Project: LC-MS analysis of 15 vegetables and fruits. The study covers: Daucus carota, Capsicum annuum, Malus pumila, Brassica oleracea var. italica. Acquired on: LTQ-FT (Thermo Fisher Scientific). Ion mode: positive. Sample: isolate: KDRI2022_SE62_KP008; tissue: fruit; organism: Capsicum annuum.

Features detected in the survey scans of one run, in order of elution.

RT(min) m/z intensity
67.78 217.195 2.2e4
67.83 677.020 2.5e4
68.04 576.338 2.2e4
68.07 1025.620 4.2e4
68.07 879.556 1.7e4
68.12 258.279 3.5e4
68.47 318.300 6.0e4
68.54 352.251 4.3e4
68.60 750.202 1.8e4
68.63 447.273 3.6e4
68.63 875.389 2.2e4
68.67 1027.632 3.0e4
68.79 583.254 9.5e4
68.86 650.337 1.9e5
68.86 655.293 3.1e4
68.86 857.241 2.3e4
68.86 671.268 2.2e4
69.00 729.332 2.5e4
69.19 396.250 1.8e4
69.29 662.338 2.0e5
69.29 465.248 4.1e4
69.29 483.258 3.9e4
69.29 667.293 2.8e4
69.29 683.267 2.7e4
69.29 645.311 2.7e4
69.48 714.290 5.4e4
69.48 629.351 2.1e4
69.55 748.296 4.5e4
69.55 730.286 3.6e4
69.55 712.274 3.3e4
69.64 776.441 2.4e4
70.16 593.331 6.5e4
70.16 739.389 3.2e4
70.16 1135.638 2.2e4
70.21 342.300 4.7e4
70.50 955.580 2.7e4
70.50 750.202 1.8e4
70.50 809.337 1.8e4
70.53 431.279 4.4e4
70.53 734.394 4.0e4
70.53 973.587 3.3e4
70.53 801.353 3.0e4
70.58 675.748 2.2e4
70.62 228.195 9.1e4
70.67 229.179 2.3e4
70.67 449.253 1.8e4
70.72 664.353 9.1e4
70.72 647.326 6.4e4
70.72 485.273 5.7e4
70.72 467.263 3.8e4
70.78 240.268 4.3e4
70.86 677.019 2.3e4
71.00 228.268 7.4e4
71.30 583.255 1.4e5
71.41 886.530 7.2e4
71.46 792.525 2.1e4
71.46 675.748 2.1e4
71.79 713.337 4.9e4
71.83 447.273 1.1e5
71.83 730.363 9.4e4
71.94 794.452 5.2e4
72.01 694.400 2.4e5
72.01 677.373 2.3e5
72.01 353.268 1.2e5
72.01 659.363 1.2e5
72.01 699.356 1.1e5
72.01 715.329 7.5e4
72.01 497.310 6.7e4
72.01 515.321 3.4e4
72.01 278.175 2.7e4
72.08 343.266 3.1e4
72.12 603.440 4.6e4
72.12 857.241 3.6e4
72.12 327.337 3.3e4
72.17 341.250 4.3e4
72.27 485.287 2.3e4
72.63 418.222 8.5e4
72.63 409.162 8.1e4
72.63 433.241 2.7e4
72.63 448.232 2.2e4
72.67 516.308 3.7e4
72.67 759.418 1.8e4
72.72 425.136 2.4e5
72.72 795.334 6.7e4
72.72 583.255 4.9e4
72.76 432.238 9.3e4
72.76 267.122 5.4e4
72.76 675.750 2.8e4
72.76 285.133 2.5e4
72.76 471.248 2.1e4
72.76 457.233 1.9e4
72.76 489.228 1.9e4
72.81 344.315 2.0e4
72.86 411.113 1.8e5
72.86 249.206 1.5e5
72.86 591.177 1.5e5
72.86 917.344 6.1e4
72.86 885.405 5.5e4
72.86 573.166 3.2e4
72.86 393.102 3.2e4
72.86 629.121 3.2e4
72.86 645.095 2.4e4
72.86 886.405 2.4e4
72.91 271.188 7.3e4
72.91 901.378 5.4e4
72.91 916.334 2.2e4
73.11 327.271 3.3e4
73.11 1016.536 1.9e4
73.33 694.398 8.4e4
73.33 353.267 4.7e4
73.38 699.357 1.0e5
73.50 747.086 1.6e5
73.50 748.641 1.6e5
73.50 613.689 1.0e5
73.50 562.074 6.5e4
73.50 253.060 5.7e4
73.50 253.115 5.0e4
73.50 253.050 4.6e4
73.50 253.121 3.0e4
73.56 673.220 2.3e5
73.56 614.740 1.9e5
73.56 750.205 1.7e5
73.56 612.646 1.6e5
73.56 671.963 1.4e5
73.56 674.482 1.3e5
73.56 789.194 7.3e4
73.56 846.087 5.8e4
73.64 615.792 8.9e4
73.64 253.038 3.4e4
73.69 253.127 3.3e4
73.89 330.336 8.2e4
73.98 476.276 2.5e5
73.98 277.179 1.6e5
73.98 262.144 5.2e4
73.98 536.335 4.0e4
74.21 286.310 8.8e4
74.27 374.362 2.2e4
74.46 387.180 4.6e4
74.51 346.331 6.7e4
74.56 730.362 3.7e4
74.62 695.327 4.4e4
74.62 713.336 3.8e4
74.74 536.335 2.9e4
75.14 431.279 2.1e4
75.27 518.324 3.5e4
75.45 371.327 2.3e4
75.49 743.421 9.6e4
75.49 760.447 5.4e4
75.49 356.352 1.8e4
76.23 696.416 1.6e5
76.23 679.389 1.5e5
76.23 701.372 8.9e4
76.23 661.378 7.5e4
76.23 355.284 7.3e4
76.23 717.346 5.6e4
76.23 499.326 3.3e4
76.23 517.337 2.5e4
76.38 402.357 1.9e4
76.64 307.310 4.6e4
76.71 760.448 1.8e4
77.10 327.007 1.7e4
77.76 696.417 3.4e4
77.76 701.372 2.3e4
77.82 583.256 2.0e4
78.02 449.253 1.9e4
78.34 494.324 4.2e4
78.57 284.331 5.9e4
78.64 955.578 1.4e5
78.64 337.273 1.3e5
78.69 677.020 2.8e4
78.69 599.409 2.7e4
78.74 332.331 2.8e4
79.19 544.339 2.0e4
79.72 358.367 1.3e5
79.99 955.577 2.3e5
79.99 337.273 3.7e4
79.99 494.323 2.5e4
79.99 460.283 1.8e4
80.05 314.341 3.0e4
80.05 612.645 2.0e4
80.11 343.266 5.2e4
80.11 843.094 1.7e4
80.37 374.362 4.8e4
80.60 343.040 7.7e4
80.85 485.287 3.5e4
80.90 497.310 2.0e5
80.90 553.277 1.4e5
80.90 515.321 6.8e4
80.90 1051.616 6.7e4
80.90 261.221 2.1e4
80.90 1067.590 1.9e4
80.94 537.303 1.6e5
80.94 335.258 2.2e4
80.99 359.261 2.4e4
81.20 672.416 3.1e4
81.20 655.388 1.8e4
81.25 677.370 2.3e4
81.44 381.243 2.5e4
81.50 397.217 1.8e4
81.97 558.295 7.4e4
81.97 543.325 1.8e4
82.05 537.303 3.6e4
82.05 1072.611 3.5e4
82.05 553.277 3.4e4
82.05 520.259 2.7e4
82.05 747.088 2.6e4
82.12 353.268 2.6e5
82.12 532.348 1.6e5
82.12 515.321 6.6e4
82.12 612.645 3.1e4
82.12 750.202 3.0e4
82.12 843.094 2.6e4
82.12 497.309 2.6e4
82.12 261.221 2.4e4
82.12 671.963 2.3e4
82.12 547.298 2.1e4
82.12 832.626 2.1e4
82.12 674.483 2.0e4
82.12 615.791 1.8e4
82.19 583.415 1.2e5
82.19 1056.640 5.9e4
82.19 542.321 5.5e4
82.19 613.861 2.3e4
82.19 184.073 2.1e4
82.25 559.298 2.2e4
82.33 454.292 3.4e4
82.69 718.400 2.1e5
82.69 638.374 7.0e4
82.69 371.242 6.1e4
82.69 643.329 3.7e4
82.69 659.305 3.1e4
82.69 739.329 2.6e4
82.84 471.216 1.8e4
82.92 433.258 3.3e4
82.92 455.240 2.9e4
82.92 482.323 1.8e4
82.99 342.253 2.0e4
83.11 381.243 2.1e4
83.33 341.250 8.1e4
83.62 748.641 2.1e4
83.70 558.295 1.0e5
83.70 277.216 4.8e4
83.70 539.312 3.2e4
83.70 612.645 2.8e4
83.70 547.299 2.6e4
83.70 520.259 1.9e4
83.70 962.240 1.8e4
83.78 542.321 9.2e4
83.78 677.021 4.4e4
83.78 673.219 4.2e4
83.78 832.625 2.0e4
83.85 395.242 3.9e4
83.85 675.748 3.7e4
83.85 614.739 3.1e4
83.85 213.148 2.2e4
83.92 676.385 3.2e4
83.92 750.202 2.7e4
83.92 747.089 2.3e4
83.99 973.626 9.1e4
84.13 907.577 7.2e4
84.18 313.274 2.0e4
84.43 381.243 1.8e4
84.56 595.287 3.1e4
84.89 522.283 3.7e4
85.47 673.219 1.9e4
85.53 657.345 1.6e5
85.53 673.319 1.3e5
85.60 617.354 3.7e4
85.78 705.420 1.8e4
86.02 534.363 1.1e5
86.02 539.319 7.6e4
86.02 555.292 7.4e4
86.02 355.284 7.2e4
86.02 499.326 5.3e4
86.02 517.337 1.8e4
86.31 480.308 5.0e4
86.35 673.320 1.8e4
86.46 385.258 2.7e4
86.81 658.405 2.1e4
86.92 385.258 3.6e4
86.92 657.344 2.5e4
86.92 673.318 1.9e4
86.97 652.390 4.8e4
87.10 680.385 6.8e4
87.10 685.340 4.6e4
87.10 701.314 4.1e4
87.10 413.253 3.0e4
87.10 675.749 2.0e4
87.14 677.020 2.3e4
87.28 534.363 4.7e4
87.28 539.319 4.2e4
87.28 555.291 3.5e4
87.28 355.284 2.8e4
87.64 496.339 6.2e4
87.90 718.400 5.2e4
87.90 723.355 4.0e4
87.90 739.329 3.0e4
87.90 437.253 2.5e4
88.12 678.406 4.1e4
88.12 683.360 2.5e4
88.12 699.335 2.1e4
88.18 279.232 6.4e4
88.18 397.258 2.4e4
88.30 666.405 5.2e4
88.30 385.258 3.2e4
88.30 671.361 2.8e4
88.30 687.336 2.3e4
88.36 677.020 2.2e4
89.26 671.361 9.4e4
89.26 687.335 7.4e4
89.33 675.749 1.8e4
89.38 522.356 2.6e4
89.67 388.105 3.1e4
89.72 666.406 2.2e5
89.72 385.258 1.5e5
89.72 631.369 1.9e4
89.78 694.400 2.6e5
89.78 699.356 1.1e5
89.78 413.253 1.1e5
89.78 715.329 1.0e5
90.02 468.307 1.8e4
90.09 300.289 1.9e4
90.39 673.220 3.1e4
90.47 534.295 5.6e4
90.47 654.405 3.4e4
90.53 991.671 1.9e5
90.53 373.258 2.4e4
90.53 614.737 1.7e4
90.58 518.322 5.1e4
90.58 808.625 2.1e4
90.58 574.316 1.9e4
91.14 694.401 2.9e4
91.14 715.328 1.8e4
91.21 522.355 6.0e4
91.21 666.406 5.6e4
91.21 399.273 3.6e4
91.21 671.360 2.7e4
91.21 687.335 2.5e4
91.28 282.279 9.6e4
91.28 437.374 4.7e4
91.28 300.289 1.9e4
91.34 295.226 2.5e4
91.42 277.216 2.0e4
91.49 654.407 5.7e4
91.49 659.361 2.8e4
91.49 373.258 2.4e4
91.90 720.416 5.0e4
91.90 618.426 3.1e4
91.90 725.370 2.8e4
91.96 741.346 2.3e4
91.96 439.269 1.8e4
92.07 300.289 2.1e4
92.13 654.407 1.4e5
92.13 282.279 8.6e4
92.13 387.274 6.5e4
92.13 659.362 6.0e4
92.13 675.335 5.3e4
92.13 888.529 1.8e4
92.26 634.408 2.4e4
92.36 708.416 2.5e4
92.36 399.273 1.9e4
92.46 680.426 3.8e4
92.52 505.223 2.8e4
92.52 522.250 2.4e4
92.52 536.265 2.1e4
93.12 654.409 1.8e4
93.61 646.381 2.3e4
93.67 708.416 1.5e5
93.67 729.346 6.4e4
93.67 713.372 6.3e4
93.67 427.269 4.1e4
93.84 399.274 1.9e5
93.84 701.351 1.3e5
93.84 685.377 1.2e5
93.84 645.386 2.1e4
94.17 635.429 2.4e4
94.21 618.425 3.0e4
94.21 663.453 2.5e4
94.32 675.748 2.0e4
94.53 522.356 6.4e4
94.53 696.418 2.1e4
94.58 708.417 4.5e4
94.58 729.346 2.4e4
94.58 713.372 1.8e4
94.83 689.351 1.9e5
94.83 721.450 1.8e4
94.89 673.377 1.6e5
94.89 633.384 3.0e4
94.94 614.738 1.8e4
95.21 353.268 6.2e4
95.21 647.543 3.2e4
95.33 617.421 1.8e4
95.39 283.263 1.7e4
95.47 696.417 6.3e4
95.47 717.348 3.5e4
95.53 673.219 2.7e4
95.53 701.372 2.6e4
95.70 686.448 7.5e4
95.70 691.404 4.9e4
95.75 707.377 4.4e4
